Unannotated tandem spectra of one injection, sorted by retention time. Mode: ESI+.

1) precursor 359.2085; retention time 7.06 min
       m/z  intensity
=====================
   70.0685         90
   84.0850         47
   85.0841         24
  124.0630         35
  129.1083         47
  134.0588         24
  147.1161         35
  156.0801         24
  157.1195         24
  244.1779        100

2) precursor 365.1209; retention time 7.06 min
       m/z  intensity
=====================
   45.0265         33
   56.0520         67
   87.0213         33
   88.0403         33
  102.9718         33
  134.0474         67
  136.0694         67
  137.0696         67
  216.0936        100
  347.0779         67

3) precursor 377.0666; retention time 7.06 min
       m/z  intensity
=====================
   70.0285         50
   84.0837         50
   86.9453         50
   96.0708         50
  100.0409         50
  119.0876         50
  129.1051        100
  133.0713         50
  146.8264        100
  312.0583        100

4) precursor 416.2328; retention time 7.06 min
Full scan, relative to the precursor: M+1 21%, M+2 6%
       m/z  intensity
=====================
   70.0650         26
   84.0824         12
  129.1083         12
  185.0996         12
  204.1349         22
  213.0961         12
  252.1053         12
  255.1559         12
  301.1987        100
  416.2325         53

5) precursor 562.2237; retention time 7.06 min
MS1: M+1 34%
       m/z  intensity
=====================
   84.0476         16
  126.0558         55
  129.1067         16
  133.0681         24
  138.0553         16
  204.0927        100
  238.0459         16
  301.2036         32
  359.1356         32
  416.2325         24

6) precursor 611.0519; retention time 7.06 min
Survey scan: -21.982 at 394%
       m/z  intensity
=====================
   89.9828          9
   97.0305          9
  133.0600          9
  204.1008         19
  221.0970         19
  281.0640         28
  355.0803         47
  356.0820         38
  448.9824        100
  508.1867         19

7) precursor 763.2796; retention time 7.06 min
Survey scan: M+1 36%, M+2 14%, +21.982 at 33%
       m/z  intensity
=====================
   99.0090          6
  114.0308          6
  327.1444         11
  456.1727         11
  563.7454         11
  585.2182         11
  611.2930         17
  688.2737         11
  745.2494         11
  763.2777        100

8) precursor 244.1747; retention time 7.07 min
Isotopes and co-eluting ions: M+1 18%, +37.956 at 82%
       m/z  intensity
=====================
   44.0521         20
   53.0730         20
   60.0486         60
   70.0651         80
   80.9840         20
   82.9984         20
   84.0825        100
   84.9416         20
   99.0763         20
  101.0133         20

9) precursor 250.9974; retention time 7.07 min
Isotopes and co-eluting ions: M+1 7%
       m/z  intensity
=====================
   59.0476          6
   70.0709          9
   72.0839          6
   84.0464          9
  102.0584          6
  130.0523         16
  152.0768          9
  158.9553         16
  196.9686         29
  223.9799        100

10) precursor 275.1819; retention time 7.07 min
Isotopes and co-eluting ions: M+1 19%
       m/z  intensity
=====================
   83.0598         40
   84.0838        100
  101.0740         16
  129.1053         82
  130.0940         22
  147.1180         16
  239.1620         16
  240.1389         16
  257.1715         16
  258.1573         16

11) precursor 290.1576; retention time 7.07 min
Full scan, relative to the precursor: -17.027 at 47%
       m/z  intensity
=====================
   60.0562         28
   70.0651         28
   72.0779         19
   84.0864         19
  112.0868         28
  115.0884         28
  175.1252        100
  187.0609         28
  196.0820         28
  273.1385         28

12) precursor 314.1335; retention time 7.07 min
       m/z  intensity
=====================
   51.9456          6
   81.0675          6
   84.0464          6
   86.0357         13
   93.0630          6
   97.0514         67
  137.0599         13
  165.0638         13
  182.0835        100
  250.1168         13

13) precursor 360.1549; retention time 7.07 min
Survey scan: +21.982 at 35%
       m/z  intensity
=====================
   70.0662        100
   84.0825         21
   85.0297         31
   91.0404         21
   97.0306         31
  110.0769         21
  115.0914         21
  125.0701         21
  185.0998         31
  245.1190         61

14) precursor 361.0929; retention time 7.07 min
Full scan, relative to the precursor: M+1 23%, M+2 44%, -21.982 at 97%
       m/z  intensity
=====================
   70.0674         10
   84.0812         10
  136.0630         21
  167.0486         52
  195.0796         28
  251.0757         26
  278.0894         39
  279.0699         16
  296.0988        100
  315.1422         21

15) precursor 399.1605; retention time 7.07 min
       m/z  intensity
=====================
   74.0637          9
   97.0306         67
  100.0776          9
  102.0570         22
  110.0695          9
  129.1053         13
  136.0646         61
  250.1057        100
  296.0916         18
  298.1216          9

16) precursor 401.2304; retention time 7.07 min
       m/z  intensity
=====================
   70.0662         65
  136.0646         65
  155.0881         32
  157.1161         49
  245.1212         81
  250.1079         65
  254.1738         65
  255.1584         49
  272.1801        100
  384.1967         65

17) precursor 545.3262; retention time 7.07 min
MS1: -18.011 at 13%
       m/z  intensity
=====================
   70.0674         11
  120.0851          7
  157.1161         11
  220.1308          7
  276.1406         11
  401.2346         14
  441.2590          7
  527.0930          7
  527.2350          7
  545.3295        100

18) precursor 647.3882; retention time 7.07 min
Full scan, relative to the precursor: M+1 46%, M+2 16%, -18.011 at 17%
       m/z  intensity
=====================
  129.1053         12
  178.0347          5
  244.1737         12
  329.2273         10
  444.2990         62
  527.3511          5
  532.3199          5
  545.3295         12
  629.3580          5
  647.3850        100

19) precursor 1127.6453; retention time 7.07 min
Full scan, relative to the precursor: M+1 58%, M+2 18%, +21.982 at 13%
       m/z  intensity
=====================
   98.9225          2
  131.9633          2
  139.9343          2
  148.8772          2
  177.9298          2
  200.9570          2
  444.3050          8
  647.3958         11
  880.1415          4
 1127.6359        100

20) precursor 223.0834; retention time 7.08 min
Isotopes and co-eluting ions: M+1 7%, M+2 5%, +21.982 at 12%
       m/z  intensity
=====================
   56.0510          3
   88.0247        100
  134.0331         20

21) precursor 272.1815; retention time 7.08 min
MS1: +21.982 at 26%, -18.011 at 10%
       m/z  intensity
=====================
   60.0585         11
   70.0663         63
   75.0284          7
   88.0247        100
  112.0884          7
  116.0721         15
  134.0298         42
  153.0717          7
  175.1235         15
  181.9908         11

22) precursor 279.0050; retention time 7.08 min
       m/z  intensity
=====================
   57.0699         13
   84.0839          7
  145.9595          3
  149.0266        100
  201.0528         14

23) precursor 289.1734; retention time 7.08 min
       m/z  intensity
=====================
   57.0466         30
   70.0687         37
   85.0441         30
  107.0620         22
  124.0914         30
  149.0300        100
  150.0681         30
  170.0978         30
  175.1254         30
  186.0266         30

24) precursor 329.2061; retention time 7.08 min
       m/z  intensity
=====================
   70.0651         35
   98.0620         14
   98.9841        100
  112.0944         14
  116.0796         14
  127.0869         14
  153.0699         14
  175.1310         14
  195.0896         14
  197.1108         21

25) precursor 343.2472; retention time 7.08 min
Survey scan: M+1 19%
       m/z  intensity
=====================
   70.0663          5
   72.0816        100
   97.0293         10
   98.0328          6
  175.1254          4

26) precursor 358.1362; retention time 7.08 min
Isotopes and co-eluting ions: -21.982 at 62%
       m/z  intensity
=====================
   70.0675         24
   72.0816         53
  123.0557        100
  143.0320         32
  184.1166         24
  243.0969         53
  244.1762         40
  255.1519         24
  313.1174         40
  358.1383         54

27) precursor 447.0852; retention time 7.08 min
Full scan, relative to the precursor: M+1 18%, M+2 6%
       m/z  intensity
=====================
   71.0864          3
   85.1011          3
   95.0269          3
   97.0321          3
  112.0542        100
  175.1272          3
  220.0497          3
  226.0883          3
  290.1584          6
  324.0665         10

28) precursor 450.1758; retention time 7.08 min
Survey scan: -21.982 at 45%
       m/z  intensity
=====================
  112.0557         28
  129.1038         14
  136.0615         21
  142.0470         14
  156.0822         14
  208.1081         21
  227.1313         14
  250.0993         14
  331.1071        100
  363.2201         21

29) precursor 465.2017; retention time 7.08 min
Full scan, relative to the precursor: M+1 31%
       m/z  intensity
=====================
   97.0307         50
  126.0592         75
  136.0730         50
  203.0765         50
  204.0972         50
  228.0557         50
  245.0906        100
  247.0946         50
  262.1107         50
  331.1071         75

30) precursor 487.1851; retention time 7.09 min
       m/z  intensity
=====================
   70.0675         20
  129.1038         52
  226.1285         82
  237.1474         20
  243.1539         20
  326.2002         61
  354.1865         20
  398.2257         30
  416.2419        100
  470.2563         38

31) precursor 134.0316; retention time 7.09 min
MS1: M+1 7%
       m/z  intensity
=====================
   43.0191         14
   46.0317          8
   64.9269          8
   70.0310         32
   74.0251        100
   88.0418         11

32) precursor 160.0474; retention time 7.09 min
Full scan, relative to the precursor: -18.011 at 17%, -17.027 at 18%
       m/z  intensity
=====================
   42.0358         31
   56.0479         31
   58.9969         31
   68.0506         47
   70.9940         31
   72.0828         31
   80.0508         47
   86.0097         63
  100.0776         78
  114.0385        100

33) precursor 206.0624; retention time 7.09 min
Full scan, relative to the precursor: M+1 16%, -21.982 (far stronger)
       m/z  intensity
=====================
   42.0349         25
   56.0195         25
   58.9926         25
   76.0777         25
   80.0521         25
   82.9997        100
   96.0833         50
  101.8796         50
  111.0049         75
  150.0749         50

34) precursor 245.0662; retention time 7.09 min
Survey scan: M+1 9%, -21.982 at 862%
       m/z  intensity
=====================
   70.0651         63
   80.0508         63
   84.0838         47
   86.1023         32
  102.9734         32
  112.0527        100
  114.0430         47
  142.0386         87
  156.0137         47
  184.0803         47

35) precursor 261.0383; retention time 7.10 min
       m/z  intensity
=====================
   57.0349         50
   57.9716         50
   69.0326         50
   71.0496         50
   81.9989         50
   84.0503        100
   93.9995         50
  130.0957        100
  141.1072        100
  173.9964        100

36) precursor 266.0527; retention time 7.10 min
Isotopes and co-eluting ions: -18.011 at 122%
       m/z  intensity
=====================
   53.0392         50
   57.0327         50
   70.0639        100
   84.0838         75
   98.0634         75
  100.0805        100
  122.0754         75
  123.0806         75
  126.0608         75
  136.0647         75

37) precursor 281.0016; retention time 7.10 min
       m/z  intensity
=====================
   84.0452        100
  136.0696         67
  147.9613         67
  149.0231         67
  150.0336         67
  151.0354        100
  179.9527         67
  193.9645         67
  202.0583         67
  222.0429         67

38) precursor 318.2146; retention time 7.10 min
       m/z  intensity
=====================
   60.0857         67
   84.0864         67
  102.0584        100
  130.0925        100
  148.0605         67
  168.0711         67
  190.1007         67
  195.1190        100
  203.1145         67
  214.0824         67

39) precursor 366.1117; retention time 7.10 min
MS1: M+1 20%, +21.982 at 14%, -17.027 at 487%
       m/z  intensity
=====================
   76.0409         12
   84.0478         24
   88.0220         12
  116.0206         12
  117.0051         12
  134.0314        100
  137.0517         12
  174.0261         40
  219.0542         77
  237.0608         24

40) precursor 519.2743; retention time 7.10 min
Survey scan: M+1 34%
       m/z  intensity
=====================
   88.0233         13
  110.0740         13
  119.1461          6
  123.0572          6
  156.0839         19
  195.0091         13
  316.1986         13
  347.0288         13
  501.2573         13
  519.2756        100

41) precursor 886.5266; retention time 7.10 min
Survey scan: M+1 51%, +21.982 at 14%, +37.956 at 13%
       m/z  intensity
=====================
   70.0639          3
   85.0311          3
  100.9117          3
  114.0505          3
  115.0191          3
  127.0489          3
  145.0559          6
  163.0640         12
  325.1273          6
  886.5202        100

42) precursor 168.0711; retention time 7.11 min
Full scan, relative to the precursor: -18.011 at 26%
       m/z  intensity
=====================
   45.0369         37
   57.0284         19
   67.0225         19
   68.0562         19
   82.0675         19
   83.0149         19
   94.0633         19
   95.0637        100
  107.0588         19
  108.9252         19

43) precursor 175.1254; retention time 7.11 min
       m/z  intensity
=====================
   60.0594         12
   70.0661        100
   71.0507          3
   84.0824         10
   86.0096          3
  101.0202          4
  116.0763          3
  130.0986          4

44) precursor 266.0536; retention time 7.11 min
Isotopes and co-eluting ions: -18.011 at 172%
       m/z  intensity
=====================
   59.0486         60
   70.0685         80
   78.9855         40
   81.0345         40
   98.0632         60
  100.0803         40
  120.0095         40
  123.0772         60
  126.0574         80
  136.0694        100

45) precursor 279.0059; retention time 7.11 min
       m/z  intensity
=====================
   57.0719         12
  145.9609          4
  149.0262        100
  201.0523         11

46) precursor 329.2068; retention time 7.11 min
       m/z  intensity
=====================
   60.0594         15
   70.0661         20
   98.9852        100
  112.0911         15
  116.0718         20
  149.0297         60
  175.1268         15
  255.1513         15
  312.1799         15
  329.2065         25

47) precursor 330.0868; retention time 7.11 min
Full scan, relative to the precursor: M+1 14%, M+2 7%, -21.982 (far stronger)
       m/z  intensity
=====================
   70.0697         43
   91.0537         29
   98.9852         29
  116.0718         29
  144.0098         29
  152.0350         43
  201.0384         72
  285.0598        100
  312.0632         58
  313.0545         99

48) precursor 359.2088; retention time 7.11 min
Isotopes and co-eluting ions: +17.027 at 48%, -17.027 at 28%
       m/z  intensity
=====================
   70.0661        100
   76.0408         27
   84.0837         67
  112.8841         27
  123.0632         27
  129.1067         40
  147.1126         54
  185.0938         27
  195.0853         27
  244.1778         94

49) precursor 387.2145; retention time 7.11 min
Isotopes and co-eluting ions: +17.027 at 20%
       m/z  intensity
=====================
   70.0673         60
   84.0811         40
  112.0897         40
  116.0748         40
  157.1089         40
  175.1306         40
  254.1758         60
  272.1867         60
  370.1867         80
  387.2158        100

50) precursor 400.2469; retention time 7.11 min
       m/z  intensity
=====================
   70.0661         24
   86.0956         18
  112.0882         18
  244.1339         24
  254.1690         70
  271.0124         30
  272.1774         24
  280.0023         24
  383.2217         24
  400.2522        100

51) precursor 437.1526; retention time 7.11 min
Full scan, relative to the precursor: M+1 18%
       m/z  intensity
=====================
   76.0212         75
  126.0526         25
  130.0537         75
  144.0233         50
  162.0280         50
  179.0523         75
  233.0656        100
  276.1659         50
  308.1086         50
  400.2381         75

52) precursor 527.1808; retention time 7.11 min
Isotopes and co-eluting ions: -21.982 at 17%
       m/z  intensity
=====================
   70.0685          1
  114.8998          1
  120.9474          1
  157.1071          1
  159.9275          1
  212.1043          2
  213.0941          2
  347.1119          2
  365.1261          3
  527.1827        100

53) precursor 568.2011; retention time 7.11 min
       m/z  intensity
=====================
  177.0383         87
  231.0511         31
  243.0547         20
  245.0658         10
  306.0841         15
  421.1007         77
  475.1164         25
  527.1762         11
  550.1572         56
  568.2053        100

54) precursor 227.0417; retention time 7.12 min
       m/z  intensity
=====================
   60.0268         50
   80.0595        100
   83.0867         50
   88.8877         50
   90.0188         50
  110.0768        100
  111.0595         50
  122.0660         50
  168.1456        100
  224.2512        100

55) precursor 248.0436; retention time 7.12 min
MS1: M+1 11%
       m/z  intensity
=====================
   44.0474          6
   70.0662         12
   72.0815        100
   97.0333         15
  108.0500          6
  122.0629         12
  132.0181          6
  136.0695         16
  137.0664         17
  150.0575          9

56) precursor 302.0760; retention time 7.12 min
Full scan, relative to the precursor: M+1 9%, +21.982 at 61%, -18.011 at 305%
       m/z  intensity
=====================
   84.0451         25
   98.0619         25
  108.0471         38
  109.0310         16
  126.0590        100
  138.0570         27
  144.0690          8
  150.0592         23
  168.0691         41
  206.0268         51

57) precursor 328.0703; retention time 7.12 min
       m/z  intensity
=====================
   70.0650         52
   84.0490         17
   98.0605         17
   98.9937         17
  108.0485         17
  126.0590        100
  138.0570         34
  168.0654         34
  206.0309         43
  231.1089         26

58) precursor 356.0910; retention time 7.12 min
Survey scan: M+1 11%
       m/z  intensity
=====================
   76.0409        100
   84.0451         88
  124.0114         73
  130.0538         72
  181.0344         75
  190.0249         12
  209.0292         22
  218.0193         13
  227.0420         70
  281.0571         17

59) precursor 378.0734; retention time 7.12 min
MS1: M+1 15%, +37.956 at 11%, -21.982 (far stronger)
       m/z  intensity
=====================
   66.0345         15
   72.0827         15
   84.0451         23
   98.0243         15
  135.0827         23
  145.9882        100
  152.0386         23
  179.1164         23
  249.0266         65
  296.0890         31

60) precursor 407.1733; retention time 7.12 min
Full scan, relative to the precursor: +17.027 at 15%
       m/z  intensity
=====================
   70.0674         35
   84.0464         35
   97.0306         35
  101.0754         35
  126.0574         52
  132.0488        100
  138.0570         35
  168.0709         35
  213.1353         52
  310.1894         52

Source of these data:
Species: Homo sapiens
Instrument: ABI Sciex 6600 TripleTOF
Material: breast cancer cells
Strain: MCF-7
Genotype: YEATS8 knockdown
Sample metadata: sample source: MCF-7 cell; chromatography: Reversed phase; ACQUITY UPLC BEH Amide (100 x 2.1mm,1.7um)
Project: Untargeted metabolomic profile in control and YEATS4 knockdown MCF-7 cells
